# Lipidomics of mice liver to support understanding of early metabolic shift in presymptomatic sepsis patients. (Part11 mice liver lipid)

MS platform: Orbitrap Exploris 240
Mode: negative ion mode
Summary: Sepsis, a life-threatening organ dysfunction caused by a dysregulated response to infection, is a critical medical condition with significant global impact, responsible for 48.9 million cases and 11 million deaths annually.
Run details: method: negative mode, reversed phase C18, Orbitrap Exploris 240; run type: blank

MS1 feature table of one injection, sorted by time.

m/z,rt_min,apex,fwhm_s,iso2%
309.174,17.92,3.9e4,80,-
217.865,17.92,3.5e4,7,-
486.903,17.92,2.9e4,13,-
324.868,17.92,2.9e4,5,-
356.845,17.92,2.8e4,7,-
856.766,17.94,4.1e4,14,-
876.822,17.94,3.5e4,18,-
313.054,17.94,3.2e4,22,-
934.783,17.94,3.1e4,17,-
353.200,17.94,2.8e4,13,-
791.789,17.94,2.6e4,10,-
203.941,17.94,2.6e4,5,-
575.863,17.95,4.1e4,53,-
679.819,17.95,4.0e4,62,-
587.827,17.95,3.3e4,30,-
494.106,17.95,2.9e4,7,-
860.774,17.95,2.6e4,16,-
419.320,17.96,3.0e4,22,-
469.871,17.96,2.9e4,11,-
394.853,17.96,2.6e4,5,-
244.888,17.96,2.6e4,9,-
632.807,17.97,3.6e4,22,-
712.839,17.97,3.0e4,18,-
870.805,17.98,3.6e4,20,-
369.903,17.98,3.2e4,8,-
317.892,17.98,3.0e4,8,-
682.819,18.00,3.1e4,7,-
518.824,18.00,2.8e4,15,-
722.786,18.00,2.8e4,20,-
756.822,18.00,2.7e4,7,-
705.821,18.00,2.7e4,5,-
655.815,18.01,3.9e4,9,-
784.829,18.01,3.5e4,14,-
838.782,18.01,3.1e4,6,-
593.122,18.01,3.0e4,9,-
221.842,18.02,3.1e4,19,-
324.869,18.03,2.7e4,5,-
368.905,18.04,3.5e4,47,-
637.832,18.04,3.0e4,4,-
583.890,18.04,2.7e4,8,-
364.938,18.04,2.6e4,28,-
647.860,18.05,2.8e4,7,-
515.131,18.06,3.4e4,15,-
770.865,18.06,2.8e4,4,-
392.856,18.06,2.8e4,14,-
424.911,18.06,2.6e4,6,-
394.853,18.07,2.9e4,13,-
740.776,18.07,2.6e4,5,-
217.865,18.08,2.7e4,3,-
307.923,18.08,2.6e4,14,-
733.830,18.08,2.6e4,6,-
579.872,18.10,3.2e4,4,-
426.848,18.11,3.2e4,16,-
764.770,18.11,2.9e4,12,-
424.833,18.13,3.6e4,13,-
443.897,18.13,3.4e4,13,-
830.759,18.13,3.2e4,8,-
583.118,18.15,3.7e4,8,-
644.851,18.15,3.1e4,27,-
935.795,18.15,2.6e4,5,-
317.892,18.15,2.6e4,9,-
494.836,18.16,4.3e4,35,-
438.874,18.16,3.6e4,12,-
460.865,18.16,3.0e4,47,-
356.846,18.16,2.8e4,21,-
723.803,18.17,4.5e4,18,-
792.788,18.17,3.6e4,51,-
642.836,18.18,4.6e4,7,-
586.811,18.18,3.8e4,28,-
359.875,18.18,3.6e4,43,-
519.839,18.18,3.5e4,12,-
475.175,18.18,3.5e4,34,-
546.932,18.18,2.7e4,7,-
462.879,18.19,3.3e4,26,-
576.864,18.19,3.2e4,25,-
583.887,18.19,3.1e4,15,-
733.831,18.19,3.0e4,19,-
612.849,18.19,2.7e4,9,-
410.162,18.20,4.6e4,11,-
732.814,18.20,3.1e4,7,-
203.941,18.20,3.0e4,11,-
245.893,18.20,2.9e4,47,-
773.809,18.20,2.9e4,11,-
877.837,18.22,3.8e4,10,-
298.156,18.22,3.4e4,30,-
605.845,18.22,3.1e4,7,-
404.882,18.22,2.9e4,5,-
407.899,18.22,2.9e4,23,-
496.832,18.22,2.8e4,4,-
651.875,18.22,2.7e4,15,-
924.754,18.23,3.1e4,12,-
643.788,18.23,2.8e4,7,-
857.779,18.23,2.7e4,5,-
609.557,18.23,2.7e4,12,-
861.788,18.23,2.6e4,8,-
803.831,18.24,4.4e4,44,-
537.858,18.24,3.0e4,5,-
355.158,18.24,2.8e4,13,-
622.877,18.24,2.7e4,11,-
629.828,18.25,3.8e4,12,-
585.271,18.25,3.6e4,48,-
747.806,18.25,3.4e4,10,-
239.067,18.25,2.8e4,28,-
339.912,18.25,2.7e4,8,-
830.760,18.25,2.6e4,7,-
452.884,18.26,3.6e4,14,-
908.776,18.26,3.5e4,3,-
702.878,18.26,3.1e4,7,-
655.815,18.26,2.9e4,6,-
494.106,18.26,2.8e4,14,-
303.939,18.26,2.7e4,15,-
564.820,18.26,2.7e4,8,-
620.844,18.27,3.6e4,9,-
511.885,18.27,2.6e4,6,-
632.806,18.28,3.8e4,7,-
928.836,18.28,3.5e4,7,-
422.836,18.28,3.4e4,28,-
394.892,18.28,3.2e4,7,-
206.942,18.28,2.9e4,13,-
554.890,18.28,2.7e4,8,-
375.910,18.28,2.6e4,11,-
656.813,18.29,4.0e4,41,-
711.837,18.29,3.6e4,29,-
518.823,18.29,3.1e4,13,-
575.802,18.29,3.0e4,5,-
664.827,18.29,2.9e4,10,-
583.118,18.29,2.9e4,11,-
227.497,18.30,4.1e4,17,-
508.876,18.30,3.9e4,10,-
834.771,18.30,3.5e4,63,-
842.788,18.30,3.3e4,10,-
710.824,18.32,3.1e4,20,-
866.793,18.33,4.6e4,62,-
856.765,18.33,4.0e4,24,-
587.826,18.33,3.8e4,5,-
408.886,18.33,2.9e4,18,-
692.849,18.33,2.9e4,17,-
494.106,18.33,2.7e4,7,-
367.244,18.33,2.7e4,12,-
299.866,18.33,2.6e4,7,-
918.806,18.34,5.0e4,45,-
271.007,18.34,2.7e4,11,-
418.915,18.35,3.1e4,33,-
657.889,18.35,2.7e4,5,-
322.904,18.36,3.1e4,17,-
360.857,18.36,3.0e4,11,-
659.825,18.36,3.0e4,8,-
433.128,18.36,2.6e4,14,-
747.807,18.37,3.9e4,7,-
766.784,18.37,3.8e4,26,-
355.158,18.37,2.7e4,5,-
217.865,18.38,3.5e4,43,-
702.877,18.38,3.4e4,20,-
205.988,18.38,3.0e4,7,-
793.802,18.38,2.9e4,9,-
574.785,18.38,2.6e4,7,-
647.860,18.40,3.1e4,10,-
854.829,18.41,3.7e4,8,-
803.830,18.41,3.5e4,8,-
232.932,18.41,3.3e4,5,-
349.912,18.41,2.8e4,15,-
313.054,18.42,3.1e4,33,-
692.848,18.42,2.9e4,7,-
732.815,18.43,3.1e4,10,-
723.805,18.43,3.1e4,6,-
709.836,18.43,2.6e4,5,-
712.758,18.45,3.2e4,6,-
360.858,18.45,3.2e4,3,-
515.131,18.45,3.0e4,24,-
912.788,18.45,2.9e4,9,-
392.856,18.45,2.7e4,9,-
632.807,18.45,2.6e4,6,-
788.778,18.46,4.1e4,10,-
842.788,18.46,4.0e4,9,-
344.135,18.47,4.1e4,16,-
877.835,18.47,2.9e4,7,-
207.837,18.48,4.4e4,16,-
427.862,18.48,3.0e4,15,-
475.175,18.49,2.9e4,17,-
239.067,18.49,2.9e4,51,-
757.835,18.50,3.5e4,35,-
867.808,18.51,6.0e4,11,-
404.882,18.51,3.9e4,8,-
495.849,18.51,3.0e4,30,-
448.838,18.51,2.8e4,11,-
305.849,18.51,2.7e4,13,-
854.830,18.52,3.9e4,19,-
229.921,18.52,3.4e4,68,-
300.884,18.52,3.1e4,26,-
512.166,18.52,2.7e4,12,-
562.823,18.53,4.9e4,10,-
586.811,18.53,3.5e4,30,-
620.844,18.53,3.2e4,7,-
307.922,18.53,3.0e4,34,-
422.836,18.53,2.8e4,19,-
544.861,18.53,2.7e4,14,-
802.819,18.54,3.6e4,9,-
575.801,18.54,2.8e4,14,-
935.797,18.54,2.7e4,7,-
515.900,18.54,2.6e4,14,-
596.840,18.55,4.7e4,46,-
665.121,18.55,2.7e4,5,-
360.857,18.55,2.6e4,11,-
232.932,18.57,3.8e4,8,-
521.854,18.57,3.6e4,6,-
417.899,18.57,3.4e4,57,-
407.899,18.57,2.7e4,6,-
722.786,18.58,4.7e4,32,-
642.836,18.58,3.7e4,11,-
245.893,18.58,3.2e4,36,-
756.822,18.58,3.1e4,9,-
803.833,18.58,3.1e4,5,-
711.775,18.58,3.0e4,5,-
302.899,18.58,2.9e4,13,-
631.824,18.58,2.6e4,7,-
254.101,18.58,2.6e4,7,-
656.813,18.59,4.1e4,10,-
657.888,18.59,3.3e4,12,-
518.823,18.59,3.2e4,18,-
443.897,18.59,3.1e4,26,-
577.797,18.59,2.8e4,5,-
293.178,18.60,4.9e4,33,-
679.851,18.60,3.4e4,9,-
576.863,18.60,2.8e4,9,-
733.831,18.61,4.3e4,14,-
288.859,18.62,6.4e4,13,-
669.791,18.62,2.9e4,5,-
696.782,18.63,6.5e4,7,-
562.823,18.63,3.4e4,6,-
583.119,18.63,3.0e4,7,-
643.850,18.64,3.5e4,41,-
612.849,18.64,3.1e4,19,-
460.865,18.65,4.0e4,10,-
876.822,18.65,3.9e4,18,-
311.943,18.65,3.4e4,4,-
725.816,18.66,3.9e4,12,-
332.940,18.66,2.6e4,19,-
515.131,18.67,4.1e4,41,-
564.820,18.67,2.7e4,19,-
597.134,18.69,3.3e4,37,-
354.909,18.69,3.1e4,9,-
205.988,18.69,2.7e4,11,-
588.827,18.69,2.6e4,7,-
747.806,18.70,3.9e4,30,-
697.816,18.70,3.3e4,22,-
349.912,18.70,3.0e4,10,-
622.877,18.70,2.9e4,10,-
588.865,18.70,2.8e4,9,-
424.833,18.70,2.6e4,28,-
501.115,18.71,3.0e4,9,-
322.904,18.71,3.0e4,12,-
462.879,18.71,2.6e4,11,-
583.888,18.72,2.8e4,16,-
724.801,18.73,3.5e4,5,-
205.840,18.73,3.2e4,44,-
618.767,18.73,2.8e4,16,-
632.807,18.73,2.8e4,4,-
427.862,18.74,3.1e4,18,-
867.808,18.75,3.6e4,13,-
394.892,18.76,4.2e4,5,-
842.787,18.76,3.4e4,8,-
475.175,18.77,3.7e4,60,-
400.926,18.77,3.5e4,70,-
579.872,18.77,3.4e4,37,-
494.835,18.77,3.2e4,21,-
569.846,18.77,2.9e4,20,-
510.844,18.77,2.6e4,16,-
664.827,18.79,3.6e4,30,-
792.788,18.79,2.6e4,9,-
723.803,18.80,4.3e4,16,-
460.865,18.80,3.0e4,20,-
698.798,18.80,2.9e4,7,-
554.890,18.81,3.8e4,22,-
624.861,18.81,3.1e4,30,-
583.118,18.81,3.1e4,6,-
784.829,18.82,5.3e4,13,-
303.852,18.82,2.8e4,14,-
337.205,18.82,2.6e4,8,-
220.871,18.83,3.6e4,72,-
230.900,18.84,8.2e4,118,-
243.953,18.84,6.5e4,51,-
530.867,18.84,4.0e4,24,-
232.932,18.84,3.3e4,8,-
311.944,18.84,3.1e4,18,-
790.773,18.84,2.7e4,9,-
288.936,18.84,2.6e4,9,-
247.890,18.85,3.2e4,10,-
642.836,18.85,3.0e4,5,-
711.836,18.85,2.9e4,7,-
557.201,18.85,2.9e4,13,-
575.801,18.85,2.8e4,22,-
519.839,18.86,4.3e4,40,-
830.761,18.86,3.0e4,11,-
453.867,18.87,3.5e4,20,-
680.836,18.88,3.6e4,22,-
297.869,18.88,3.1e4,9,-
574.849,18.88,2.9e4,12,-
724.799,18.88,2.8e4,6,-
374.867,18.88,2.6e4,11,-
697.815,18.89,2.9e4,8,-
601.804,18.89,2.8e4,6,-
305.849,18.89,2.8e4,16,-
489.214,18.92,4.6e4,64,-
765.804,18.93,2.9e4,7,-
876.823,18.94,3.8e4,7,-
544.861,18.94,2.8e4,12,-
476.873,18.94,2.8e4,6,-
410.162,18.95,3.8e4,35,-
207.837,18.95,3.7e4,8,-
656.813,18.95,2.7e4,11,-
842.788,18.96,3.3e4,8,-
313.880,18.97,8.7e4,96,-
830.761,18.97,3.0e4,3,-
299.866,18.97,2.7e4,12,-
705.821,18.97,2.6e4,9,-
601.803,18.97,2.6e4,4,-
340.203,18.98,4.7e4,37,-
585.271,18.98,2.8e4,23,-
583.118,18.98,2.8e4,13,-
508.878,18.98,2.6e4,5,-
669.791,18.99,3.8e4,4,-
358.860,18.99,3.1e4,30,-
877.836,18.99,2.6e4,6,-
698.797,19.00,3.9e4,14,-
725.816,19.00,2.6e4,12,-
422.230,19.02,3.3e4,51,-
908.777,19.02,3.2e4,19,-
546.932,19.02,2.9e4,30,-
318.952,19.02,2.9e4,15,-
563.837,19.02,2.8e4,11,-
326.188,19.03,7.8e4,110,-
443.897,19.03,2.8e4,7,-
408.887,19.04,2.9e4,7,-
509.811,19.04,2.7e4,5,-
309.174,19.05,4.2e4,62,-
655.815,19.06,4.6e4,80,-
478.390,19.06,4.5e4,19,-
420.898,19.06,3.3e4,35,-
494.106,19.06,3.1e4,39,-
242.176,19.06,2.7e4,10,-
250.964,19.07,3.1e4,10,-
438.874,19.07,2.6e4,17,-
492.109,19.08,4.6e4,14,-
711.838,19.08,3.3e4,8,-
574.849,19.09,3.4e4,7,-
349.911,19.09,3.1e4,20,-
303.939,19.10,3.0e4,24,-
202.940,19.11,4.5e4,7,-
354.849,19.11,3.7e4,45,-
334.898,19.11,2.7e4,7,-
766.785,19.11,2.7e4,10,-
476.873,19.11,2.7e4,5,-
544.861,19.12,3.6e4,16,-
852.817,19.12,3.4e4,10,-
877.835,19.12,3.0e4,3,-
612.850,19.14,3.5e4,5,-
218.874,19.14,3.1e4,22,-
297.869,19.15,2.9e4,7,-
231.917,19.15,2.6e4,9,-
410.936,19.15,2.6e4,3,-
461.116,19.15,2.6e4,4,-
723.803,19.16,3.4e4,5,-
656.812,19.16,2.9e4,10,-
396.146,19.17,4.6e4,16,-
506.861,19.17,3.3e4,8,-
378.275,19.18,5.9e4,22,-
587.827,19.18,4.9e4,7,-
345.171,19.18,3.5e4,62,-
908.779,19.18,3.4e4,5,-
735.844,19.18,3.3e4,23,-
254.101,19.18,3.1e4,3,-
383.143,19.19,3.9e4,10,-
512.927,19.19,3.5e4,26,-
507.813,19.19,3.2e4,4,-
712.756,19.19,3.1e4,7,-
408.887,19.19,2.7e4,5,-
356.846,19.20,4.1e4,46,-
844.802,19.20,4.0e4,5,-
427.862,19.20,3.5e4,34,-
518.823,19.20,2.7e4,26,-
358.860,19.20,2.7e4,16,-
433.128,19.21,2.9e4,12,-
876.821,19.21,2.8e4,5,-
316.909,19.21,2.6e4,9,-
286.861,19.22,5.8e4,45,-
340.899,19.22,4.5e4,24,-
842.788,19.22,3.6e4,10,-
227.496,19.22,3.3e4,11,-
583.118,19.22,2.8e4,6,-
725.813,19.22,2.8e4,3,-
315.877,19.23,5.5e4,103,-
298.156,19.24,3.6e4,51,-
802.817,19.24,3.2e4,11,-
206.942,19.24,2.7e4,43,-
692.848,19.24,2.6e4,6,-
449.312,19.26,5.3e4,99,-
791.790,19.26,3.4e4,8,-
339.912,19.26,3.4e4,7,-
344.998,19.26,2.8e4,11,-
217.865,19.26,2.7e4,5,-
